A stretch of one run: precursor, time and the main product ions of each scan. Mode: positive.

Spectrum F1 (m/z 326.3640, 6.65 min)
#m/z intensidade
184.1772 28
184.8599 32
186.1930 240
187.1973 33
283.2457 15
326.3639 1000

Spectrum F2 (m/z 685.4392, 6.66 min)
#m/z intensidade
160.9852 21
184.8592 67
195.0688 21
242.8258 21
259.0003 21
284.7979 33
519.2542 30
520.2649 40
685.4387 1000

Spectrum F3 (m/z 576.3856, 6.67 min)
#m/z intensidade
89.0121 27
100.0685 42
184.8609 74
195.0580 62
242.8233 22
296.8820 21
329.2285 20
346.7720 25
348.8804 16
413.2561 66
495.2947 44
499.3569 16
517.3928 17
573.3005 19
573.4078 17
573.4531 18
574.3879 17
574.4517 20
576.3841 1000

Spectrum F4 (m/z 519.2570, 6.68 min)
#m/z intensidade
123.0773 22
132.9509 22
163.0058 20
184.0444 19
184.8606 134
186.9664 25
193.0565 30
195.0645 22
282.8718 19
305.1114 23
361.1807 45
377.2507 21
399.0549 22
417.2557 21
457.4334 21
517.3784 33
519.2560 1000

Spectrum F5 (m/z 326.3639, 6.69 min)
#m/z intensidade
184.1770 20
184.8606 25
186.1925 243
187.1967 31
283.2454 13
326.3636 1000

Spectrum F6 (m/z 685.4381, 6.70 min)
#m/z intensidade
120.9487 25
160.9845 17
184.8578 51
195.0591 24
285.8004 20
346.7692 34
413.2568 20
519.2581 94
520.2607 30
685.4365 1000

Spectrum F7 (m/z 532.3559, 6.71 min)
#m/z intensidade
104.9481 52
145.0303 163
160.0038 57
162.8721 49
184.8600 191
186.9674 61
195.0596 168
209.9200 64
346.7774 64
413.2610 53
417.2460 52
495.2957 600
496.2942 130
530.4261 74
532.3544 1000

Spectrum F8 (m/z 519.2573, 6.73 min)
#m/z intensidade
104.9489 35
134.9737 20
165.0579 23
184.0483 21
184.8594 166
195.0615 24
200.8302 28
218.9944 20
237.0106 24
238.0177 22
305.1144 51
361.1816 225
362.1822 24
399.0583 41
417.2459 86
473.3176 28
517.2440 23
517.3661 29
517.4254 26
519.2565 1000

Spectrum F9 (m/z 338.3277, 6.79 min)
#m/z intensidade
69.0177 171
83.0377 73
93.0239 78
95.0433 75
97.0557 70
100.0328 57
112.0763 55
135.0785 50
149.0974 82
163.1159 73
175.0010 147
184.8593 86
209.0541 52
283.2450 1000
296.3218 63

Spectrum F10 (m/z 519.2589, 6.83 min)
#m/z intensidade
104.9509 31
107.9211 24
160.9869 32
175.0013 27
184.8575 171
185.8580 27
195.0587 29
237.0111 22
361.1793 74
399.0563 40
417.2456 44
517.3692 34
517.4383 27
519.2579 1000

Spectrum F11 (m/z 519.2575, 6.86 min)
#m/z intensidade
100.0672 25
104.9492 53
120.9478 31
134.9643 43
184.8611 206
185.8615 21
266.8660 25
296.8871 37
346.7809 30
399.0574 28
400.0606 23
517.3370 31
517.3727 24
519.2588 1000

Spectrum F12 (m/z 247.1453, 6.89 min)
#m/z intensidade
80.8994 75
104.9490 97
107.0208 68
124.0479 1000
125.0524 91
148.0532 256
162.9634 50
165.0759 70
184.8583 145
230.0866 54

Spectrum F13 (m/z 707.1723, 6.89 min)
#m/z intensidade
72.9956 44
160.0034 40
160.9874 37
184.8611 191
237.0128 44
299.0496 75
308.7942 39
355.0530 41
356.0619 41
357.0614 42
360.0174 43
375.0753 39
486.7149 36
495.2616 53
551.3257 81
552.3214 46
607.3886 106
664.4692 39
707.1721 1000

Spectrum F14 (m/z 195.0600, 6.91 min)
#m/z intensidade
83.0119 68
110.0293 226
123.0034 134
138.0297 1000
139.0326 62
195.0598 314

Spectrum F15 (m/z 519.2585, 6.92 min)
#m/z intensidade
104.9480 37
182.8660 31
184.8600 133
185.8565 27
186.9661 36
202.8752 24
237.0142 28
239.0331 24
296.8866 43
399.0576 30
516.4120 26
517.3664 43
519.2572 1000

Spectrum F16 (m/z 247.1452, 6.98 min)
#m/z intensidade
80.8997 53
83.0115 86
104.9510 83
107.0160 47
124.0475 1000
125.0517 139
148.0512 244
165.0824 95
166.9782 43
184.8605 145

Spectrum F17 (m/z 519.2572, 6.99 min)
#m/z intensidade
80.9005 28
104.9522 47
160.9883 49
184.8598 170
186.8646 37
186.9675 44
195.0623 32
196.9611 28
266.8730 24
321.2266 23
338.0961 28
346.7769 40
399.0720 24
519.2568 1000

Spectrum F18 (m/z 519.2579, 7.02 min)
#m/z intensidade
104.9519 20
109.0578 19
120.9464 25
123.0021 18
134.9653 26
160.9844 43
181.0536 20
184.8606 168
185.8556 25
200.8357 19
239.0658 18
251.1127 18
302.8414 20
337.0927 21
346.7685 19
399.0557 30
516.4359 36
517.3536 28
519.2567 1000

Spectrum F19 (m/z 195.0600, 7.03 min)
#m/z intensidade
83.0120 75
110.0294 224
123.0030 114
138.0295 1000
139.0330 63
195.0597 247

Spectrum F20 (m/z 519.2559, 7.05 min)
#m/z intensidade
104.9492 33
134.9666 53
163.0074 21
175.0055 21
182.8631 24
184.8585 179
186.9680 35
195.0605 21
218.9973 28
237.0102 37
519.2576 1000

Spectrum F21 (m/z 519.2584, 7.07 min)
#m/z intensidade
104.9493 25
134.9664 19
160.9856 30
176.9819 24
182.8651 19
184.8599 174
224.9897 23
237.0125 30
237.0840 19
399.0593 49
459.3303 28
516.2645 23
517.3904 42
517.4453 30
519.2567 1000

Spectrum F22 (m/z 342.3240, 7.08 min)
#m/z intensidade
160.9882 45
162.8747 105
184.8581 122
191.0004 42
283.2448 1000
284.2534 173
342.3226 60

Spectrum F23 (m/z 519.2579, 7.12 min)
#m/z intensidade
120.9471 28
134.9666 27
160.0026 29
160.9857 26
184.8600 133
186.8593 22
186.9671 22
189.0248 22
195.0353 19
196.9698 29
235.0678 19
237.0118 37
259.0012 20
399.0558 28
400.0703 25
517.3569 26
517.4552 40
519.2582 1000

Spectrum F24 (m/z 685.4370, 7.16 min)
#m/z intensidade
100.0721 12
104.9480 12
118.9276 6
134.9664 9
160.9827 8
175.0031 10
184.8608 22
186.8607 6
186.9690 14
196.9645 7
266.8739 7
284.7865 6
346.7771 13
348.8840 10
446.7191 9
502.2238 6
519.2556 53
520.2556 7
521.2642 7
627.5339 6
682.3420 6
683.4244 9
683.5527 6
685.4371 1000

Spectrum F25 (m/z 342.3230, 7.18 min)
#m/z intensidade
160.9836 49
162.8763 72
176.0363 56
176.9825 73
184.8582 166
283.2444 1000
284.2533 164
342.3240 104

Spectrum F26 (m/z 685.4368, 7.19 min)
#m/z intensidade
100.0681 8
104.9460 9
134.9633 6
156.9531 11
160.9855 8
175.0040 5
184.8586 28
195.0585 8
244.9340 6
346.7684 8
519.2579 39
520.2579 12
683.4316 11
685.4362 1000

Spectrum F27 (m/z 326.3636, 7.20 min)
#m/z intensidade
104.9483 34
160.9863 41
182.8629 13
184.1768 32
184.8592 171
185.8575 14
186.1920 228
187.1963 36
283.2408 46
326.3634 1000

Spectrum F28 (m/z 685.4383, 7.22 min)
#m/z intensidade
98.0524 8
100.0681 7
124.0343 7
145.8699 5
184.8581 27
185.8587 8
242.8207 6
262.8463 5
346.7694 11
348.7684 6
366.8068 5
515.4468 6
519.2614 21
520.2770 8
683.2890 6
683.3400 5
683.4246 9
685.4378 1000

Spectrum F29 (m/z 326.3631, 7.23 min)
#m/z intensidade
80.8996 22
104.9479 27
160.9852 65
162.9662 21
184.1755 21
184.8598 175
185.8570 14
186.1926 256
187.1958 17
283.2436 75
324.1454 15
326.3641 1000

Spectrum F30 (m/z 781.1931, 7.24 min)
#m/z intensidade
116.0663 58
146.9466 122
149.0106 55
160.9892 39
184.0432 127
184.8577 139
186.9670 39
258.8027 35
299.0371 51
301.0425 50
346.7735 68
355.0554 45
359.0147 54
371.0826 47
519.2566 39
577.5151 54
597.4821 58
599.5022 93
721.4802 39
723.5004 56
724.4987 43
781.1907 1000

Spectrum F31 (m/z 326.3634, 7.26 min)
#m/z intensidade
104.9485 15
160.9863 65
161.9838 11
162.0162 11
162.9642 11
184.1777 25
184.8596 263
185.8605 27
186.1933 234
187.1936 20
283.2468 45
326.3639 1000

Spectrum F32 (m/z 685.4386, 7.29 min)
#m/z intensidade
184.8614 17
191.0367 6
279.0950 5
284.7936 6
298.9908 6
346.7668 6
519.2577 32
520.2588 8
683.3911 6
683.4315 8
683.6352 6
685.4374 1000

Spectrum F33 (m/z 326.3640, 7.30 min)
#m/z intensidade
80.8986 15
104.9492 11
160.9868 38
162.0227 12
162.9630 22
182.8652 10
184.1784 27
184.8600 212
185.8597 17
186.1936 245
187.1951 22
283.2434 53
326.3640 1000

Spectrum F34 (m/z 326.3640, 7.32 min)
#m/z intensidade
72.0297 11
85.0525 10
160.9862 48
162.0152 26
162.9661 34
184.8604 216
185.8601 11
186.1926 181
187.1961 37
283.2459 32
324.0836 12
324.1460 13
326.3646 1000

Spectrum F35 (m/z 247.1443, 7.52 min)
#m/z intensidade
104.9476 81
107.0182 114
124.0477 1000
148.0521 337
165.0864 111
166.9751 66
184.8592 102
185.8612 53

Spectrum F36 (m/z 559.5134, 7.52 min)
#m/z intensidade
104.9485 28
134.9638 64
184.8603 144
186.9653 20
197.0498 30
228.9564 29
237.0105 29
311.1276 34
337.0865 21
519.2512 30
557.4859 77
559.5151 1000

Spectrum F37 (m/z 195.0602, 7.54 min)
#m/z intensidade
110.0293 186
123.0035 135
138.0292 1000
139.0337 45
195.0598 304

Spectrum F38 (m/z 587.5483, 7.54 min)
#m/z intensidade
107.9235 6
134.9675 11
175.0051 6
184.8615 10
519.2646 7
565.9078 6
579.9184 5
585.5292 9
587.5481 1000

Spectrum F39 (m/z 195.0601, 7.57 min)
#m/z intensidade
83.0126 52
110.0295 259
123.0038 159
138.0299 1000
139.0324 72
195.0602 305

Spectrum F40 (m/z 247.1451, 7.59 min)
#m/z intensidade
82.9004 56
83.0123 73
104.9529 58
107.0173 76
124.0481 1000
125.0497 63
148.0521 255
149.0555 48
162.9654 107
165.0797 106
184.8576 92

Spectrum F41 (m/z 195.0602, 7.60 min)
#m/z intensidade
83.0119 61
110.0290 250
123.0043 125
138.0296 1000
139.0314 57
195.0593 278

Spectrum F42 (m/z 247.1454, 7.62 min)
#m/z intensidade
104.9473 121
107.0167 112
124.0473 1000
125.0491 100
148.0517 322
162.9669 102
165.0834 227
166.0791 53
184.8591 81

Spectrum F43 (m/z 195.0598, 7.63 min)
#m/z intensidade
83.0115 61
110.0297 179
111.0342 45
123.0028 122
138.0298 1000
195.0607 318

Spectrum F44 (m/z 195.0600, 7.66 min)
#m/z intensidade
83.0128 47
108.9965 47
110.0285 196
123.0034 139
138.0296 1000
139.0340 90
195.0606 314

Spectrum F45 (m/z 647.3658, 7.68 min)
#m/z intensidade
104.9472 20
120.9462 27
123.0070 25
134.9643 39
148.9840 24
160.0069 27
160.9858 41
184.8613 49
258.9928 18
283.1485 16
298.9710 17
337.0914 32
399.0511 17
585.5240 22
645.3557 17
645.4506 19
645.5048 19
645.5632 21
647.3649 1000

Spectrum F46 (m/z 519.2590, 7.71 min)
#m/z intensidade
104.9483 25
120.9482 37
134.9657 35
157.9504 23
160.9868 38
162.9641 27
175.0032 27
176.9834 21
184.8614 100
186.9684 26
200.9460 19
265.0897 19
296.1443 20
437.1817 19
517.2744 21
517.3781 34
517.4618 20
519.2576 1000

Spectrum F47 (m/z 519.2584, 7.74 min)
#m/z intensidade
104.9510 53
120.9467 25
134.9653 27
156.9543 25
160.9900 26
162.9650 37
175.0030 34
184.8581 88
186.9713 42
237.0051 35
337.0979 23
399.0624 29
517.3521 36
517.3816 28
517.4236 22
519.2581 1000

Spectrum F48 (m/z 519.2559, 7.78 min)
#m/z intensidade
104.9481 70
120.9455 39
122.9988 24
134.9637 18
160.0049 22
160.9864 19
162.9663 17
184.8577 37
186.9676 44
293.1495 19
337.0907 19
517.2690 19
517.3528 19
517.3789 27
519.2559 1000

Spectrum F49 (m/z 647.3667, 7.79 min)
#m/z intensidade
120.9523 31
134.9648 53
156.9554 26
160.9871 23
184.8671 16
186.9631 22
197.0479 17
218.9961 17
266.8829 15
293.1279 16
327.1637 15
337.0942 20
399.0642 35
587.5476 29
608.4248 194
609.4233 33
644.6138 20
645.5482 32
647.3663 1000

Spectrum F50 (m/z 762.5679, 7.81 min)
#m/z intensidade
98.0523 383
100.0677 1000
101.0725 65
102.0857 65
160.9846 47
184.0478 66
223.0457 40
355.0634 43
497.2853 60
519.2584 53
685.4396 346
686.4410 84

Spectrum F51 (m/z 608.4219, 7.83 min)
#m/z intensidade
104.9495 49
123.0020 24
160.0044 17
160.9865 26
176.0370 21
184.8602 43
186.9671 51
237.0112 23
268.9776 20
277.1250 18
282.2557 21
310.2992 28
399.0583 18
462.9902 18
528.2215 18
605.5269 20
606.3915 24
608.4231 1000

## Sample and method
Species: Paenibacillus peoriae
Acquired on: impact HD
Run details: extract: 50% methanol in water; material: ground coffee culture extract; time: day 7
Dataset: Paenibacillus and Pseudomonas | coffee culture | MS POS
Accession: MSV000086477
